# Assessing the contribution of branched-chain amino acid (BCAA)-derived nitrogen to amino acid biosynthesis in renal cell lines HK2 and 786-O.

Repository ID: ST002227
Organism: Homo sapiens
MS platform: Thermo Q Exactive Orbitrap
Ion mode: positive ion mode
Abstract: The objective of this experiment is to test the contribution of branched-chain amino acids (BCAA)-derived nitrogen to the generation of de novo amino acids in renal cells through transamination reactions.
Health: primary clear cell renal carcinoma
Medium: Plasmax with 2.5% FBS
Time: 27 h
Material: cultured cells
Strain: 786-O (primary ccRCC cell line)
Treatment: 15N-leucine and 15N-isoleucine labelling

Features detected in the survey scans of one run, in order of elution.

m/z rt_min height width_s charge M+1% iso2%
191.110 7.07 3.4e5 14 - - -
200.058 7.07 3.0e5 23 - - -
390.987 7.07 2.8e5 7 - - -
89.071 7.07 1.3e5 9 - - -
391.282 7.09 4.7e5 22 - - -
122.065 7.09 3.7e5 10 - - -
166.057 7.09 3.5e5 10 - - -
232.190 7.09 3.1e5 6 - - -
157.097 7.09 2.9e5 6 - - -
382.163 7.09 2.7e5 5 - - -
125.071 7.09 2.7e5 10 - - -
122.071 7.09 2.1e5 13 - - -
316.284 7.11 2.5e5 9 - - -
118.065 7.11 1.4e5 28 - - -
315.157 7.13 8.2e5 10 - - -
198.088 7.13 3.0e5 6 - - -
306.180 7.13 1.1e5 7 - - -
123.044 7.15 7.2e5 21 - - -
147.044 7.15 4.6e5 14 - - -
482.403 7.15 3.6e5 18 - - -
136.061 7.15 1.7e5 14 - - -
312.194 7.17 8.4e5 19 - - -
119.049 7.17 5.1e5 6 - - -
91.988 7.17 1.2e5 28 - - -
317.253 7.20 3.9e5 36 - - -
81.044 7.20 3.3e5 13 - - -
220.181 7.20 3.1e5 5 - - -
380.335 7.20 1.7e5 8 - - -
239.148 7.20 1.7e5 39 - - -
496.420 7.20 1.4e5 8 - - -
84.044 7.22 1.4e6 32 - - -
103.039 7.22 8.1e5 24 - - -
139.017 7.22 4.3e5 4 - - -
251.184 7.24 4.6e5 54 - - -
128.106 7.24 3.0e5 15 - - -
537.164 7.24 3.0e5 9 - - -
85.027 7.24 1.6e5 20 - - -
82.052 7.24 1.5e5 16 - - -
162.129 7.26 1.2e6 17 - - -
97.991 7.26 2.8e5 10 - - -
162.147 7.30 5.7e5 18 - - -
162.052 7.32 7.9e5 27 - - -
139.017 7.32 3.6e5 8 - - -
87.044 7.32 2.8e5 6 - - -
424.361 7.34 2.7e5 14 - - -
193.143 7.37 3.6e5 46 - - -
408.367 7.37 2.3e5 47 - - -
162.054 7.39 1.3e6 9 - - -
162.084 7.39 5.6e5 5 - - -
160.133 7.39 3.3e5 18 - - -
147.120 7.39 2.4e5 18 - - -
570.455 7.39 2.1e5 16 - - -
270.957 7.41 3.2e5 13 - - -
123.055 7.41 3.0e5 46 - - -
144.065 7.41 1.0e5 12 - - -
118.086 7.43 1.3e6 5 - - -
210.133 7.43 7.2e5 5 - - -
139.017 7.43 5.0e5 6 - - -
114.066 7.43 3.3e5 8 - - -
136.061 7.43 2.6e5 6 - - -
468.388 7.43 2.0e5 43 - - -
162.171 7.45 7.6e5 14 - - -
320.242 7.45 2.0e5 45 - - -
162.281 7.45 2.0e5 7 - - -
139.050 7.45 1.8e5 14 - - -
138.066 7.45 1.4e5 97 - - -
162.094 7.47 4.1e5 14 - - -
348.259 7.47 1.4e5 15 - - -
233.149 7.47 1.4e5 8 - - -
84.044 7.51 1.3e6 27 - - -
122.085 7.51 3.4e5 28 - - -
301.222 7.51 2.8e5 15 - - -
162.078 7.51 1.9e5 6 - - -
175.143 7.51 1.6e5 15 - - -
442.069 7.51 1.3e5 9 - - -
262.123 7.51 1.3e5 14 - - -
144.101 7.54 6.6e5 24 1 8 -
122.077 7.54 1.8e5 14 - - -
157.097 7.54 1.5e5 38 - - -
122.067 7.54 1.4e5 32 - - -
162.056 7.56 6.2e5 6 - - -
115.094 7.56 1.8e5 36 - - -
300.200 7.56 1.7e5 9 - - -
250.987 7.56 1.6e5 98 - - -
147.022 7.58 1.5e5 19 - - -
122.096 7.60 2.6e5 17 - - -
163.053 7.60 2.4e5 42 - - -
159.130 7.60 1.4e5 14 - - -
292.034 7.60 1.1e5 22 - - -
117.067 7.62 1.2e6 15 - - -
162.089 7.62 7.0e5 6 - - -
142.122 7.62 2.3e5 37 - - -
496.419 7.62 2.0e5 41 - - -
275.257 7.62 1.4e5 40 - - -
204.086 7.62 1.3e5 22 - - -
444.067 7.62 1.0e5 6 - - -
98.984 7.64 7.0e5 27 - - -
191.102 7.64 5.3e5 19 - - -
139.050 7.64 1.4e5 8 - - -
122.093 7.64 1.3e5 8 - - -
483.407 7.64 1.2e5 10 - - -
128.953 7.66 4.5e5 13 - - -
253.179 7.66 2.4e5 109 - - -
380.335 7.66 1.9e5 33 - - -
133.097 7.66 1.9e5 23 - - -
298.096 7.66 1.6e5 34 - - -
200.200 7.66 1.1e5 24 - - -
342.201 7.68 2.4e5 23 - - -
270.180 7.68 1.4e5 13 - - -
176.091 7.71 2.4e5 20 - - -
276.065 7.73 2.0e5 22 - - -
145.097 7.73 1.8e5 32 - - -
430.070 7.73 1.6e5 34 - - -
199.156 7.73 1.5e5 18 - - -
237.195 7.73 1.1e5 33 - - -
313.174 7.75 2.9e5 112 - - -
403.130 7.75 2.0e5 14 - - -
325.105 7.75 1.5e5 15 - - -
405.127 7.75 1.3e5 18 - - -
170.096 7.75 1.3e5 28 - - -
419.314 7.75 1.2e5 25 - - -
244.117 7.75 1.1e5 8 - - -
247.078 7.77 4.1e5 20 - - -
191.163 7.77 2.2e5 34 - - -
212.126 7.77 1.1e5 14 - - -
212.063 7.77 1.0e5 56 - - -
301.259 7.79 2.3e5 41 - - -
212.084 7.79 1.9e5 29 - - -
364.341 7.79 1.3e5 42 - - -
611.182 7.79 1.2e5 32 - - -
109.101 7.79 1.2e5 80 - - -
246.094 7.79 1.1e5 13 - - -
122.076 7.81 1.9e5 27 - - -
390.283 7.81 1.3e5 29 - - -
198.185 7.83 2.1e5 36 - - -
432.067 7.83 1.6e5 33 - - -
202.154 7.83 1.4e5 24 - - -
84.044 7.85 1.2e6 6 - - -
98.984 7.85 6.7e5 10 - - -
199.091 7.85 2.6e5 24 - - -
242.157 7.85 1.5e5 37 - - -
254.993 7.85 1.3e5 107 - - -
122.068 7.85 1.2e5 18 - - -
227.102 7.85 1.2e5 20 - - -
333.188 7.85 1.1e5 32 - - -
207.158 7.85 1.0e5 28 - - -
198.150 7.85 1.0e5 28 - - -
166.053 7.88 8.5e5 20 1 7 -
117.067 7.88 5.1e5 11 - - -
130.086 7.88 2.4e5 31 - - -
162.106 7.88 2.1e5 11 - - -
205.118 7.88 1.5e5 23 - - -
128.107 7.88 1.3e5 37 - - -
232.201 7.90 9.7e5 89 1 14 -
336.309 7.90 1.5e5 36 - - -
172.120 7.90 1.2e5 23 - - -
97.039 7.90 1.1e5 60 - - -
84.044 7.94 1.2e6 15 - - -
98.984 7.94 6.5e5 6 - - -
343.232 7.94 2.3e5 19 - - -
400.243 7.94 1.8e5 33 - - -
614.481 7.94 1.1e5 37 - - -
277.088 7.96 5.0e5 20 1 14 -
148.096 7.96 2.2e5 17 - - -
122.077 7.96 1.2e5 10 - - -
124.602 7.98 6.0e5 18 - - -
160.138 7.98 5.1e5 35 2 22 -
126.091 7.98 2.6e5 33 - - -
122.096 7.98 2.1e5 15 - - -
556.440 7.98 1.2e5 37 - - -
156.101 7.98 1.2e5 23 - - -
269.038 8.00 1.6e5 20 - - -
319.269 8.02 1.2e6 32 1 20 -
247.057 8.02 1.2e6 20 1 6 -
98.984 8.02 6.8e5 15 - - -
344.033 8.02 2.5e5 37 - - -
187.143 8.02 2.0e5 28 - - -
213.159 8.07 1.1e5 12 - - -
175.107 8.11 1.0e6 19 1 9 -
212.105 8.11 1.7e5 41 - - -
277.198 8.11 1.4e5 82 - - -
122.085 8.11 1.4e5 34 - - -
139.050 8.11 1.3e5 10 - - -
190.191 8.11 1.3e5 22 - - -
197.089 8.11 1.3e5 22 - - -
277.136 8.22 1.0e5 16 - - -
304.099 8.22 1.0e5 26 - - -
371.112 8.24 1.1e5 10 - - -
128.953 8.26 1.1e6 16 - - -
252.996 8.26 5.9e5 128 - - -
290.153 8.26 4.8e5 26 - - -
282.183 8.26 3.0e5 28 - - -
332.998 8.26 3.0e5 119 - - -
122.096 8.26 1.9e5 19 - - -
266.122 8.26 1.4e5 23 - - -
173.128 8.28 1.5e5 27 - - -
306.115 8.28 1.2e5 30 - - -
255.154 8.30 1.3e5 31 - - -
131.081 8.30 1.1e5 36 - - -
112.075 8.33 1.2e5 26 - - -
210.133 8.35 6.5e5 5 - - -
126.136 8.35 6.4e5 5 - - -
166.107 8.35 5.7e5 5 - - -
204.122 8.35 4.9e5 9 - - -
114.066 8.35 4.8e5 5 - - -
129.102 8.35 2.5e5 8 - - -
139.050 8.35 1.5e5 5 - - -
164.091 8.35 1.3e5 18 - - -
212.059 8.35 1.3e5 5 - - -
166.086 8.35 1.1e5 12 - - -
127.072 8.35 1.1e5 30 - - -
216.170 8.37 1.4e6 40 - - -
262.143 8.37 1.8e5 73 - - -
90.055 8.37 1.1e5 19 - - -
162.075 8.37 1.1e5 30 - - -
202.068 8.39 3.7e5 23 - - -
190.049 8.39 1.5e5 72 - - -
187.998 8.39 1.2e5 51 - - -
237.195 8.39 1.1e5 68 - - -
188.127 8.39 1.1e5 83 - - -
344.090 8.41 1.8e5 21 - - -
388.225 8.41 1.5e5 77 - - -
255.105 8.41 1.5e5 19 - - -
173.091 8.41 1.0e5 36 - - -
98.984 8.43 6.3e5 17 - - -
240.141 8.45 5.8e5 141 - - -
145.985 8.45 4.5e5 78 - - -
240.107 8.45 3.4e5 20 - - -
405.198 8.45 2.1e5 75 - - -
217.173 8.45 1.7e5 39 - - -
274.909 8.45 1.4e5 36 - - -
172.132 8.45 1.0e5 47 - - -
84.044 8.48 1.2e6 36 1 6 -
116.604 8.48 2.9e5 14 - - -
166.097 8.48 2.2e5 116 - - -
238.152 8.48 1.1e5 35 - - -
332.004 8.50 3.2e5 77 - - -
122.096 8.50 1.9e5 12 - - -
168.945 8.50 1.5e5 40 - - -
316.187 8.52 1.1e5 46 - - -
280.164 8.54 2.2e5 72 - - -
306.253 8.54 1.3e5 69 - - -
331.160 8.54 1.1e5 15 - - -
128.953 8.56 1.2e6 25 - - -
263.073 8.56 3.2e5 33 - - -
348.988 8.56 1.0e5 25 - - -
233.914 8.58 1.1e6 82 1 27 -
512.414 8.58 1.6e5 55 - - -
309.202 8.60 3.4e5 42 - - -
122.096 8.60 1.7e5 9 - - -
111.116 8.62 1.4e6 130 - - -
88.075 8.62 7.3e5 106 - - -
140.010 8.62 3.5e5 114 - - -
346.030 8.62 2.4e5 74 - - -
180.159 8.62 1.4e5 88 - - -
112.069 8.62 1.2e5 73 - - -
129.077 8.62 1.1e5 72 - - -
310.234 8.64 3.4e5 52 - - -
182.165 8.64 1.5e5 36 - - -
199.163 8.64 1.3e5 13 - - -
156.138 8.67 3.8e5 144 - - -
612.180 8.67 1.0e5 20 - - -
244.078 8.69 2.1e5 27 - - -
193.133 8.69 1.8e5 73 - - -
413.264 8.69 1.1e5 64 - - -
134.081 8.71 8.2e5 20 1 8 -
185.128 8.73 7.5e5 23 1 12 -
203.052 8.73 7.0e5 29 - - -
269.993 8.73 1.4e5 9 - - -
228.170 8.73 1.4e5 37 - - -
212.125 8.73 1.4e5 10 - - -
246.132 8.73 1.1e5 55 - - -
206.101 8.73 1.1e5 29 - - -
241.154 8.75 1.0e6 143 - - -
164.029 8.75 4.9e5 11 - - -
335.156 8.75 2.1e5 55 - - -
234.133 8.75 1.7e5 77 - - -
290.122 8.75 1.6e5 19 - - -
112.120 8.75 1.5e5 54 - - -
183.101 8.75 1.1e5 23 - - -
262.128 8.77 9.8e5 16 1 13 -
375.116 8.77 3.3e5 10 - - -
305.068 8.77 2.1e5 8 - - -
245.149 8.77 1.3e5 72 - - -
483.407 8.77 1.1e5 40 - - -
88.075 8.79 6.6e5 6 - - -
186.196 8.79 4.4e5 46 - - -
120.051 8.79 1.1e5 15 - - -
323.158 8.79 1.1e5 28 - - -
84.044 8.81 1.1e6 6 - - -
98.984 8.81 6.9e5 19 - - -
311.025 8.81 2.3e5 9 - - -
289.255 8.81 1.8e5 72 - - -
260.123 8.83 7.8e5 19 1 13 -
406.130 8.83 3.2e5 18 - - -
274.091 8.83 1.9e5 15 - - -
222.169 8.83 1.7e5 74 - - -
239.148 8.83 1.7e5 100 - - -
358.196 8.83 1.6e5 15 - - -
139.050 8.83 1.5e5 30 - - -
168.076 8.83 1.4e5 20 - - -
228.122 8.83 1.3e5 52 - - -
198.112 8.83 1.2e5 73 - - -
212.178 8.83 1.0e5 32 - - -
458.021 8.83 1.0e5 5 - - -
445.163 8.86 9.1e5 28 1 18 12
261.120 8.86 9.1e5 75 - - -
385.127 8.86 7.1e5 19 - - -
214.098 8.86 5.2e5 33 - - -
233.062 8.86 2.7e5 16 - - -
189.123 8.86 2.6e5 36 - - -
316.283 8.86 2.3e5 75 - - -
446.064 8.86 1.6e5 19 - - -
151.032 8.86 1.5e5 73 - - -
84.063 8.86 1.3e5 94 - - -
186.160 8.86 1.2e5 21 - - -
193.094 8.88 4.5e5 36 - - -
181.063 8.88 2.4e5 20 - - -
125.107 8.88 1.9e5 74 - - -
127.086 8.88 1.8e5 72 - - -
236.112 8.88 1.8e5 78 - - -
448.061 8.88 1.6e5 18 - - -
240.170 8.88 1.5e5 111 - - -
129.065 8.88 1.4e5 35 - - -
150.112 8.88 1.3e5 29 - - -
528.068 8.88 1.2e5 6 - - -
381.072 8.90 7.6e5 24 - - -
275.102 8.90 6.0e5 33 1 13 -
441.995 8.90 2.5e5 23 - - -
463.977 8.90 1.9e5 8 - - -
251.174 8.90 1.7e5 75 - - -
121.062 8.90 1.3e5 15 - - -
212.011 8.90 1.2e5 24 - - -
302.146 8.90 1.0e5 37 - - -
596.214 8.90 1.0e5 9 - - -
276.195 8.92 6.3e5 123 - - -
125.070 8.92 2.9e5 77 - - -
99.055 8.92 2.7e5 115 - - -
232.190 8.92 2.6e5 112 - - -
146.081 8.92 2.2e5 37 - - -
147.983 8.92 2.1e5 73 - - -
392.286 8.92 1.7e5 9 - - -
229.118 8.92 1.6e5 45 - - -
540.445 8.92 1.5e5 27 - - -
264.158 8.92 1.5e5 104 - - -
234.064 8.92 1.4e5 32 - - -
316.160 8.92 1.3e5 19 - - -
80.049 8.92 1.3e5 61 - - -
151.111 8.92 1.1e5 55 - - -
144.992 8.92 1.1e5 22 - - -
196.080 8.94 4.5e5 39 - - -
420.013 8.94 3.7e5 23 - - -
126.016 8.94 2.6e5 15 - - -
122.096 8.94 2.3e5 23 - - -
322.153 8.94 2.2e5 37 - - -
212.127 8.94 2.1e5 15 - - -
545.028 8.94 2.0e5 18 - - -
189.030 8.94 1.9e5 24 - - -
310.112 8.94 1.9e5 16 - - -
211.012 8.94 1.8e5 29 - - -
386.124 8.94 1.8e5 20 - - -
245.079 8.94 1.5e5 15 - - -
142.116 8.94 1.5e5 70 - - -
306.180 8.94 1.4e5 74 - - -
170.092 8.94 1.3e5 29 - - -
270.147 8.94 1.2e5 11 - - -
184.063 8.94 1.1e5 36 - - -
100.039 8.94 1.0e5 29 - - -
88.075 8.96 7.1e5 9 - - -
127.021 8.96 3.4e5 15 - - -
126.018 8.96 2.9e5 13 - - -
126.006 8.96 1.9e5 8 - - -
376.050 8.96 1.3e5 13 - - -
692.023 8.96 1.2e5 18 - - -
297.147 8.96 1.0e5 19 - - -
288.252 8.98 8.6e5 78 - - -
315.157 8.98 8.2e5 32 - - -
248.112 8.98 2.9e5 16 - - -
177.069 8.98 2.2e5 17 - - -
570.177 8.98 2.2e5 19 - - -
256.165 8.98 2.0e5 78 - - -
427.153 8.98 1.9e5 27 - - -
148.042 8.98 1.8e5 8 - - -
253.031 8.98 1.7e5 9 - - -
89.071 8.98 1.7e5 74 - - -
139.050 8.98 1.7e5 17 - - -
260.221 8.98 1.6e5 110 - - -
246.021 8.98 1.6e5 18 - - -
334.171 8.98 1.4e5 38 - - -
142.086 8.98 1.2e5 73 - - -
501.064 8.98 1.2e5 10 - - -
170.128 8.98 1.1e5 22 - - -
308.090 8.98 1.1e5 27 - - -
235.912 9.00 1.1e6 83 - - -
195.087 9.00 6.8e5 39 - - -
484.104 9.00 6.5e5 14 1 18 -
108.011 9.00 5.8e5 15 - - -
398.031 9.00 5.1e5 19 - - -
523.046 9.00 4.2e5 14 - - -
213.093 9.00 3.1e5 42 - - -
